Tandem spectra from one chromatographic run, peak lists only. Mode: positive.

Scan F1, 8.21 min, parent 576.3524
134.1018/23
176.0775/23
194.0778/44
194.1033/22
252.1115/23
308.1487/102
322.1230/54
324.1406/71
372.2495/100
380.1650/116
390.2458/35
391.0140/23
470.2641/22
486.3159/63
487.3178/33
504.3253/117
505.3243/30
558.3376/30
559.3373/24
573.8435/25
574.3378/33
576.3489/999

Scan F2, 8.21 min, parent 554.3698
114.0552/48
115.0724/46
116.0652/41
119.0844/44
137.1312/48
207.2067/94
301.1455/45
305.2717/52
352.2255/49
376.0509/44
384.7384/48
408.1607/44
408.3114/49
409.3155/74
409.4726/52
448.7961/43
465.3609/57
536.3566/999
537.2986/46
537.3619/403
538.3636/193
552.2710/48

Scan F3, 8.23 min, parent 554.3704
93.0709/74
133.0414/74
160.0435/77
201.1625/64
235.2010/64
256.1636/68
270.3127/63
271.0921/77
297.1456/56
300.1464/140
351.1243/62
352.1918/59
392.8501/64
439.7473/66
453.0902/63
486.8566/58
519.5020/68
533.2878/63
536.3558/999
537.3594/309
545.5095/56
551.2329/59

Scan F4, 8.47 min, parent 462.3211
113.0595/57
153.0883/54
164.0645/57
166.0781/99
187.0642/58
226.9581/65
227.1159/57
228.0497/58
235.1310/70
239.1991/70
259.1509/64
264.0439/54
274.0661/57
322.0401/72
370.1193/58
373.1005/63
390.2609/89
391.2642/66
420.2275/72
430.3119/56
442.1968/58
462.3181/999

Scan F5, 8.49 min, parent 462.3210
166.0785/72
181.0002/79
201.1400/85
210.0492/89
220.1041/84
229.0758/92
231.2045/72
238.0363/82
261.1027/94
262.9294/89
289.1685/75
305.2006/80
316.6624/126
325.2843/102
343.6831/84
354.2719/79
354.6504/87
366.7041/96
374.3125/112
380.8524/96
443.7552/87
462.3174/999

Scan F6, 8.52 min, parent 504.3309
176.0677/90
183.0974/102
237.1117/59
238.1068/57
263.1326/49
279.1438/57
280.1542/151
281.1573/59
298.8705/48
306.8543/55
334.1491/68
348.8755/53
384.2095/57
430.0310/47
437.5132/47
452.8574/56
486.8084/48
492.2683/55
501.3706/101
502.3316/75
502.3764/114
504.3291/999

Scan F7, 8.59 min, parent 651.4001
109.0992/60
174.0289/57
243.9406/124
308.1528/59
315.2155/64
330.1683/212
331.1808/135
359.2606/65
410.2143/64
427.2191/193
427.2910/72
428.2240/166
476.1744/75
476.2871/93
479.1062/60
497.1476/70
531.2724/77
553.2572/109
573.2599/66
648.4426/109
649.2164/65
651.3975/999

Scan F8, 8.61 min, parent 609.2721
183.1459/80
411.3558/106
411.3841/76
422.1268/90
424.9162/76
459.2246/90
464.1983/75
487.2666/75
495.8083/86
499.2237/75
500.2121/110
513.2203/139
516.2412/78
518.2420/90
531.2358/144
550.2651/105
574.4305/75
577.2388/75
591.2706/126
606.3992/133
607.3721/91
609.2668/999

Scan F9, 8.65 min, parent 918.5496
124.9920/488
226.9490/999
372.9812/544
465.3009/477
475.2712/644
565.9644/788
580.7251/988
585.2568/466
644.8368/411
677.9932/621
681.7712/411
705.6115/422
774.3974/433
777.7797/511
798.4755/433
800.3663/422
802.4280/500
807.0810/433
835.7096/466
845.7511/455
849.5176/477
853.2344/455

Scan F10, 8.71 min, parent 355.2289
99.9865/75
144.9330/58
152.0705/49
157.0114/67
163.1429/46
217.1143/63
218.9128/47
220.9258/54
227.1760/49
285.2592/54
288.9254/161
312.8735/47
313.2891/46
315.0883/54
331.3033/100
335.3146/62
353.2725/97
355.2292/999

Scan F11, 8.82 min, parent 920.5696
191.0819/582
226.9512/898
235.1282/544
251.1399/506
299.0740/506
382.2562/506
430.9179/607
465.1942/721
515.2112/683
566.9473/569
662.3822/607
678.9791/531
719.7779/544
776.5435/506
789.9871/923
805.7200/569
807.4327/519
809.3681/506
841.7285/557
858.4060/506
872.5132/519
920.5623/999

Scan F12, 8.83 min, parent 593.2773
144.0932/67
161.1358/57
176.0302/68
240.1352/67
389.2533/63
433.2272/59
446.2325/63
462.2356/85
474.3089/67
505.2198/104
517.3320/61
520.2650/62
526.3068/63
533.2547/215
535.2501/112
561.3734/75
562.8503/98
576.3787/98
579.2397/59
590.3917/61
591.3702/93
593.2742/999

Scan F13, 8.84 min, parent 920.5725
177.1066/530
226.9481/795
241.9955/554
355.8397/518
408.1670/530
456.3333/530
464.1772/999
468.1779/638
553.3010/566
562.2874/518
582.8716/530
606.8312/674
722.7601/530
748.4218/554
760.7945/530
789.9730/554
804.4563/819
840.6890/650
871.6937/530
878.5236/566
918.5517/578
920.5780/770

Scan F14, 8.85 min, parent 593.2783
135.0554/40
140.0695/39
447.2182/50
459.2115/53
460.2256/73
461.2303/64
462.2339/42
463.2509/52
470.2641/42
492.3086/39
503.4287/46
531.5106/39
533.2574/243
533.3246/42
549.4401/42
562.3517/97
566.3020/39
588.9556/42
590.2605/40
590.3903/42
590.4395/42
593.2750/999

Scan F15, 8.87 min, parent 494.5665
137.0614/62
148.9864/49
221.0885/55
226.9510/138
228.9764/56
270.3097/46
288.9219/186
329.1871/45
356.9330/74
395.2487/59
404.8303/54
405.7158/49
423.8953/61
430.0230/51
449.2393/52
453.2262/59
491.4088/47
492.2648/46
492.3683/49
492.4253/54
492.5342/78
494.5640/999

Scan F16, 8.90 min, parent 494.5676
117.0496/78
155.1740/82
164.2049/99
195.0365/84
224.9557/107
226.9484/82
270.3198/107
280.9928/67
288.9276/150
292.8867/84
321.1589/70
329.1369/86
342.8390/74
378.8124/72
409.2478/78
417.2345/95
455.1949/89
455.7853/88
456.1976/76
494.5671/999

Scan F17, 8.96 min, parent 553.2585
167.1404/107
257.2798/114
282.2549/110
285.2269/105
294.2400/105
295.1967/118
300.1518/103
301.2109/999
313.2055/248
331.2137/170
350.2448/103
370.2301/159
373.0926/152
404.3374/98
413.3459/101
413.8464/172
422.3333/100
422.8466/199
508.3200/190
514.7858/96
551.4390/145
553.2542/282

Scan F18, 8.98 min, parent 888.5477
328.2096/158
336.1406/126
381.1707/95
408.1588/150
409.1667/95
458.2842/97
490.2786/112
491.2955/123
492.3030/139
548.3181/102
562.2969/999
562.3698/108
563.3016/283
564.3176/293
565.3110/110
629.3748/126
713.4111/123
714.4011/189
821.4756/95
885.5366/291
886.5356/218
888.5389/998

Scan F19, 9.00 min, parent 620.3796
308.1483/62
344.2190/208
346.2358/70
362.2289/49
380.1641/126
381.1669/88
458.2831/199
459.2888/66
460.3026/56
476.2950/158
477.3006/95
502.3148/63
530.3055/165
531.2365/76
531.3107/85
548.3174/196
549.3227/100
559.2368/61
574.3372/75
605.2726/49
617.4257/98
620.3764/999

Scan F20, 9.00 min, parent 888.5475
301.2185/73
324.1304/138
325.1443/84
331.2270/135
408.1583/132
470.1393/84
492.3031/103
530.3191/100
534.3322/79
548.3177/130
549.3048/102
562.2984/999
562.3828/79
563.2996/250
564.3146/172
691.3674/79
713.4161/87
767.4955/79
772.4218/76
885.5332/81
886.5275/145
888.5433/938

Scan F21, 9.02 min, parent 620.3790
194.0762/45
296.0696/71
313.1482/45
324.1514/44
344.2176/118
345.2225/58
380.1602/49
457.2393/46
458.2829/144
476.2974/131
494.2629/42
502.3110/61
530.3138/91
531.3015/78
548.3212/200
549.2585/41
549.3168/78
574.3418/65
609.7616/43
617.4275/99
618.4324/100
620.3780/999

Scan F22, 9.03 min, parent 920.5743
226.9600/291
324.1454/386
336.1398/449
345.0941/310
377.2526/297
381.3264/329
408.1687/455
435.1437/322
441.3101/367
466.5299/297
499.1512/297
509.1929/367
553.2634/316
559.5167/297
590.3528/297
608.4108/303
664.4018/506
667.3340/297
675.3945/322
748.4275/417
918.5567/474
920.5705/999

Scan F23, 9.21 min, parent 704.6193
135.0488/77
158.9654/83
163.0287/88
175.1337/83
226.9527/151
234.1040/99
315.9124/99
323.1058/90
342.1761/81
343.3478/101
353.2803/76
362.9212/211
430.9140/167
437.1796/112
438.1803/79
498.9081/144
500.1661/88
547.3018/76
636.1389/74
696.3488/88
701.3775/81
704.6111/999

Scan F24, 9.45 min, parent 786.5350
158.9626/153
226.9493/158
234.8501/85
263.1357/83
307.2343/90
352.2515/100
484.4178/83
519.4792/85
565.4685/90
610.5022/388
611.4971/113
612.5138/89
659.8170/104
692.7698/134
706.6530/106
715.7878/83
719.2745/87
725.6836/147
766.6898/100
783.5237/96
784.5436/85
786.5338/999

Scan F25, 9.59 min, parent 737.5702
177.1068/62
202.1267/63
263.1396/74
362.9262/80
390.1102/60
436.4906/56
451.2376/56
463.8947/60
466.8788/63
467.5586/66
529.2429/60
534.8713/60
560.8837/56
562.3176/60
572.9918/74
611.2181/56
633.9373/58
655.1694/56
658.2756/76
661.2612/63
675.4265/56
737.5679/999

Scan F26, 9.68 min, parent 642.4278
147.0974/78
220.9315/97
226.9471/97
242.9214/141
270.2783/86
277.1743/111
343.1923/97
348.9609/84
362.1899/80
368.9866/82
415.3049/115
440.2233/78
442.8637/86
451.8160/80
575.7666/78
586.2393/101
620.5899/82
639.4622/84
639.9360/176
639.9837/120
640.4017/80
642.4217/999

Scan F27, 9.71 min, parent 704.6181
158.9629/43
189.0870/51
226.9512/82
242.9285/54
338.2625/46
349.2366/54
349.2887/50
362.9234/67
382.2912/74
397.3133/45
409.1994/45
426.8142/48
430.9160/69
455.8192/48
494.5509/56
495.5828/91
498.9048/74
502.8580/46
620.4192/47
664.9407/48
690.5308/44
704.6164/999

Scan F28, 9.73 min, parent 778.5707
252.2679/120
264.2654/327
265.2545/150
282.2795/418
283.2790/90
290.2427/83
300.2885/209
302.2693/107
302.2921/74
318.3025/69
340.2820/58
449.8475/59
548.5023/163
566.5129/142
567.5231/63
584.5226/417
585.5269/127
602.5356/999
603.5423/277
604.5417/135
760.5463/102
778.5660/564

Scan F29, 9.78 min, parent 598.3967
132.9888/65
177.1198/77
221.1181/55
226.9544/63
275.1150/61
288.9351/53
291.2402/59
346.7859/56
362.9237/102
389.1707/69
430.1346/55
430.9151/61
438.9885/56
459.1437/60
461.7575/60
536.3539/53
553.3383/57
558.2981/78
588.4163/64
590.3820/56
592.3373/76
598.3962/999

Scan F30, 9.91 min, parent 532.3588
119.0433/86
164.1105/73
191.0654/74
226.9504/162
240.1877/71
269.1331/84
336.2558/99
362.9295/76
395.7279/80
400.8121/71
430.9196/78
460.3517/71
461.8047/71
465.3745/97
477.2699/104
495.0025/82
497.4321/74
522.9062/82
529.3736/102
530.3751/153
530.5180/73
532.3532/999

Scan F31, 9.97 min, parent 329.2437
155.1811/94
212.2442/70
243.2292/69
248.1363/90
250.1029/65
263.0616/87
270.2768/64
285.2795/179
286.2795/141
287.2896/74
287.3132/77
288.2823/90
304.3078/122
307.1682/85
325.3452/70
326.3296/80
326.3799/85
327.1462/69
327.1930/65
327.2544/75
327.3378/186
329.2423/999

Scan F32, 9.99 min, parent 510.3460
133.0830/87
298.6715/91
306.8997/102
317.8362/87
326.9020/76
329.2417/98
336.2560/89
349.9178/76
352.8241/79
396.8176/106
405.7925/91
437.2267/79
444.3387/81
449.3833/100
469.7817/85
474.8097/85
499.3611/112
499.8545/89
507.9726/79
508.3812/119
508.5656/615
510.3441/999

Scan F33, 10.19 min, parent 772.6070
158.9629/91
226.9525/621
240.0213/114
354.8983/93
362.9304/252
388.3470/93
415.3909/110
430.9144/186
494.5865/95
498.8974/211
508.4123/101
563.2995/101
566.8862/164
637.1534/99
677.3932/121
703.4255/99
704.6154/999
705.6199/641
706.6126/278
726.6024/95
769.4659/93
770.5388/104

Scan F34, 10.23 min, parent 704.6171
158.9683/63
218.9105/27
226.9536/112
235.1300/52
306.8415/30
309.1888/38
322.9562/35
362.9274/115
366.2709/27
430.9127/87
437.8937/31
459.3071/31
465.2038/30
469.8474/32
494.5705/27
498.8996/40
566.8899/73
633.4473/42
635.7336/30
636.3109/28
702.4998/31
704.6166/999

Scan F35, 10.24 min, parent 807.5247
159.9711/103
203.0619/94
243.0904/129
263.1335/99
301.1413/120
313.2759/101
333.2051/221
335.1553/129
362.9190/109
413.1717/126
413.2648/285
497.3118/219
551.2791/120
623.7366/109
672.8746/96
738.5035/105
740.5007/109
742.8260/99
761.4735/96
804.5414/184
805.5128/120
807.5215/999

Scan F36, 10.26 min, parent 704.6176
158.9645/86
175.0760/54
202.1100/59
226.9516/192
235.1336/68
288.9276/50
291.2240/51
313.1666/53
338.2559/53
362.9264/86
403.2512/53
430.9148/246
431.9167/55
465.2166/54
495.5555/61
509.3290/50
547.2844/50
566.8890/76
617.9886/58
627.8242/53
701.3720/58
704.6179/999

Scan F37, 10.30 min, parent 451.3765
145.0984/71
155.1467/51
226.9507/36
243.9409/75
302.7891/61
314.1848/61
322.8410/75
339.1929/57
350.2677/51
371.1611/50
381.3034/51
385.1647/58
408.3463/71
413.2634/101
413.3336/60
433.2239/51
449.2072/50
449.2751/51
451.3754/999

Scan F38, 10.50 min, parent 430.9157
105.0689/47
158.9632/139
179.0005/63
226.9524/999
252.8729/56
294.9488/55
295.0608/48
307.2597/49
349.2557/57
351.7485/52
354.2502/61
362.9286/82
370.2848/49
389.7881/68
397.3004/70
399.3118/61
408.3147/51
428.2263/49
428.3494/67
428.7330/56
429.3106/79
429.3844/51

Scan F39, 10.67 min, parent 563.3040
135.0581/82
158.9618/109
184.9013/84
226.9490/318
291.9272/76
294.9391/130
295.9400/61
353.9055/87
362.9297/220
420.2528/61
430.9188/110
435.2515/187
447.2243/91
477.2747/72
532.3244/69
535.2703/109
536.2801/67
547.2881/73
559.3812/76
560.3823/70
560.4322/69
563.3000/999

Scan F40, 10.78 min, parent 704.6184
158.9659/196
159.9721/52
216.9297/55
226.9526/444
227.9546/94
245.1111/48
293.2137/48
294.9422/65
351.2816/60
362.9271/254
364.9419/54
369.2128/46
430.9146/614
431.9193/136
472.8970/51
498.8972/71
499.8899/61
566.8857/66
569.3804/64
579.8293/54
650.7849/54
704.6125/999

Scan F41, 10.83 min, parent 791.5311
222.9954/87
226.9520/299
239.2412/81
295.1660/90
315.0598/76
317.1971/81
362.9311/78
367.1119/88
404.9303/109
434.3716/93
441.3036/115
442.8080/85
489.7860/81
497.3015/293
498.3173/154
583.8854/80
584.8284/78
631.4629/80
656.3608/81
694.4319/83
703.8837/87
791.5269/999

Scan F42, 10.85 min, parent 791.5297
190.9691/53
226.9530/180
244.1709/53
317.1339/53
317.2012/123
320.8690/55
354.9393/55
380.8488/53
396.3616/50
430.9153/61
441.2957/97
497.3062/210
499.3160/53
524.8253/49
535.2891/181
536.2885/59
544.3116/52
566.8950/93
592.8318/47
660.8041/48
675.3638/51
791.5290/999

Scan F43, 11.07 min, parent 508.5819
109.0994/68
119.0803/54
125.1325/61
212.1982/63
217.2026/55
240.0245/53
256.2656/67
257.2644/68
283.1658/57
284.2947/63
286.3060/62
314.7885/64
441.2925/149
442.3003/127
443.3116/69
453.7797/55
474.2964/55
486.2958/58
489.8046/54
506.3457/54
506.5697/96
508.5829/999

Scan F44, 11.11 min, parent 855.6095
158.9628/72
226.9511/257
227.9567/79
266.9662/90
357.1588/79
376.2870/90
438.4984/216
439.4475/81
439.5113/112
440.5163/72
441.2927/999
442.3014/170
627.1198/70
635.8726/70
655.4899/72
702.8552/112
716.6113/166
717.6132/151
718.6332/649
719.6310/364
720.6390/103
721.6463/106

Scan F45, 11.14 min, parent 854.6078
158.9647/160
158.9930/92
226.9493/207
243.9472/90
272.1325/77
359.2459/109
430.9196/174
438.5039/242
439.5060/133
441.2974/514
482.3316/120
583.8548/82
615.5903/75
650.6582/80
716.6221/181
717.6210/87
718.4491/116
718.6301/999
719.6376/497
720.6405/125
810.6145/77
833.5662/85

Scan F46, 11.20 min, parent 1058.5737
158.9644/253
226.9505/999
242.9377/84
243.9438/85
265.1481/78
267.8025/84
277.1789/73
279.0975/129
352.8911/78
362.9239/511
363.9261/124
364.9341/78
380.8991/92
441.3353/78
447.9032/75
527.1884/75
702.8655/103
718.6317/122
739.4645/89
815.3922/73
918.3909/77
990.8370/87

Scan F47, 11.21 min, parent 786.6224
158.9630/65
226.9516/126
242.9286/46
279.1909/44
322.1264/45
362.2538/47
404.7669/46
498.8956/42
535.2765/44
555.4760/40
714.4377/40
716.6066/117
716.6436/62
717.6205/52
718.6341/999
719.6337/322
720.6356/124
721.6334/71
740.6166/52
740.6674/48
784.6324/40
786.6131/68

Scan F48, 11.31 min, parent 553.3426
188.1035/29
216.9261/24
226.9564/36
243.0563/24
282.3096/30
316.1607/23
352.8939/43
353.1352/26
354.3631/24
441.2104/67
441.3047/50
442.2123/47
482.4595/24
495.4423/25
497.2804/999
497.4201/25
498.2857/516
499.2901/100
508.9925/24
550.6345/49
551.3528/45
551.6259/48

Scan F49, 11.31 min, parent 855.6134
226.9520/264
308.8635/75
326.1619/77
345.2320/108
350.2574/75
383.9206/75
438.5048/116
441.2974/249
478.3196/88
561.3798/75
566.8871/90
632.5161/93
681.7791/73
716.6130/125
718.4453/77
718.6378/999
719.6362/359
720.6428/85
721.6406/112
770.2741/81
851.5873/75
853.5455/181

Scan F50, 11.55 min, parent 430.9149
90.9842/38
149.1008/31
156.9892/30
158.9642/178
165.0898/31
191.1068/36
226.9516/999
227.9524/51
244.9710/32
290.1546/29
294.9392/59
295.9467/32
297.0606/33
311.3374/34
312.3109/29
355.0709/29
362.9274/53
369.1939/29
428.2285/61
428.3391/55
429.1945/29
429.3713/134

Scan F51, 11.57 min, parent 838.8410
142.9393/115
158.9642/312
226.9513/999
227.9509/90
280.1794/109
294.9408/209
426.7610/94
428.0695/90
430.9123/207
471.0423/88
496.2612/117
498.8972/143
566.8898/561
568.8970/109
585.4843/88
615.5064/88
634.8803/356
702.8615/149
704.6171/100
704.8569/117
763.7516/94
838.8512/94

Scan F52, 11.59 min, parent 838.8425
158.9615/193
226.9524/966
227.9536/121
286.9029/87
294.9522/99
362.9302/414
366.8997/83
406.8846/90
430.9138/497
516.3697/96
547.0981/89
566.8895/999
567.8904/85
634.8207/89
634.8773/374
702.8646/661
703.8670/135
704.6036/340
705.6183/110
706.6173/90
725.4187/89
770.8541/163

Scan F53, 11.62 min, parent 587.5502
159.9637/70
176.0335/68
226.9506/150
268.9708/80
281.9019/73
312.9276/88
336.9288/70
340.9521/73
350.1794/90
379.9262/83
380.9122/85
454.8481/117
487.4037/96
511.4025/67
543.4177/67
569.3998/67
570.0764/93
584.3787/75
584.8701/68
585.4559/230
585.8760/95
587.5497/999

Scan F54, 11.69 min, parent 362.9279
134.0968/68
137.1313/61
158.9639/590
159.9706/59
159.9907/77
160.8807/53
171.0590/56
226.9514/999
227.9519/89
243.9344/61
252.8707/54
295.0876/54
312.7573/67
320.8805/54
328.2201/68
336.8946/52
346.2153/49
358.3671/48
361.1441/57
361.2719/84
361.3233/52
361.3612/61

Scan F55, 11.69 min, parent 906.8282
158.9622/135
180.8931/82
217.9215/85
226.9508/999
293.1078/82
294.9407/149
362.9204/252
362.9672/90
390.9081/94
423.0721/112
430.9197/287
498.8989/217
566.8843/149
634.8774/241
663.3501/99
683.9144/90
702.8594/254
702.9299/94
770.8574/294
838.8224/122
903.5934/79
905.0312/77

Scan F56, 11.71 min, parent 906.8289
174.9408/92
226.8395/90
226.9488/999
227.9590/164
362.9257/365
430.9108/174
431.9226/92
456.3150/88
494.5651/104
498.8903/232
518.2000/102
566.8831/279
573.4897/79
634.8743/379
650.5542/101
679.9261/84
702.8602/162
770.8488/194
771.8317/129
836.8647/84
838.8370/171
904.5742/142

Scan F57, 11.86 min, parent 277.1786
107.9629/67
179.9680/83
214.0051/93
235.1005/65
275.1534/85
275.2140/80
277.1776/999

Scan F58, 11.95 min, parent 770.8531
106.9501/82
117.0927/94
158.9620/400
226.9508/999
235.1345/82
294.9340/84
297.9945/128
362.6569/82
362.9245/341
363.2826/87
430.9162/439
431.9244/174
498.9011/963
499.9165/109
566.8937/425
567.9814/82
634.8759/283
636.8825/104
702.8619/147
703.8675/106
704.6155/261
705.6256/96

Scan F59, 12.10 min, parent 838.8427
158.9615/262
226.9516/999
227.9590/124
280.1494/95
294.9399/135
327.0459/95
362.9291/297
398.1786/106
420.8361/99
429.3427/93
430.9146/611
498.8978/160
566.8845/905
567.8907/165
634.8771/584
702.8660/773
703.8673/203
704.6134/151
705.6219/165
770.8614/332
771.8671/131
774.5037/99

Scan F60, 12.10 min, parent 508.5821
158.9629/60
226.9482/65
240.2618/69
257.2993/77
265.1353/62
271.3384/96
281.3199/81
284.2988/77
370.0776/67
370.4108/62
403.7822/60
441.2830/86
446.8090/65
462.3354/67
467.3216/62
474.7990/76
505.2890/60
505.5664/86
506.5559/62
508.5761/999

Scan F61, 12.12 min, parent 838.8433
158.9634/245
159.9734/49
226.9508/999
227.9549/53
291.1854/52
294.9383/109
362.9255/223
380.7442/73
430.9146/373
430.9670/52
490.9417/55
498.8983/90
566.8864/428
567.9029/70
634.8825/204
702.8590/257
703.8696/80
704.6234/179
705.6270/133
737.4912/56
758.7929/58
770.8488/105

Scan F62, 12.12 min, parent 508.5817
208.2017/66
226.9529/341
254.2755/75
256.3062/85
270.3134/66
284.2956/79
294.9444/74
307.9157/72
400.3105/77
413.2560/75
439.1411/89
439.1893/75
441.3026/60
443.2823/122
505.5218/79
505.5757/74
506.4711/70
508.5811/999

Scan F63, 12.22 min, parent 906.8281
158.9632/351
167.0686/81
200.9539/79
226.9522/999
227.9536/136
273.1839/86
294.9412/108
362.9269/319
363.9285/139
430.9193/152
449.0623/81
534.7510/83
566.8906/79
634.8785/411
635.0595/79
685.4561/83
702.8589/277
719.9216/79
770.8444/170
838.8547/97
903.8342/84
904.5549/97

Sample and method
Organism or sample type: Cyanobacteria
Acquired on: maXis
Preparation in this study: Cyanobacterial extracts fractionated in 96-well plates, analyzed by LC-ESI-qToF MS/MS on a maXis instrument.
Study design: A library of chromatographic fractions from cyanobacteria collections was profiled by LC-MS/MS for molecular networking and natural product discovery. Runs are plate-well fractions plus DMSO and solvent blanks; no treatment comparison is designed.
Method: LC-ESI-qToF MS/MS, maXis
Data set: Cyanobacteria
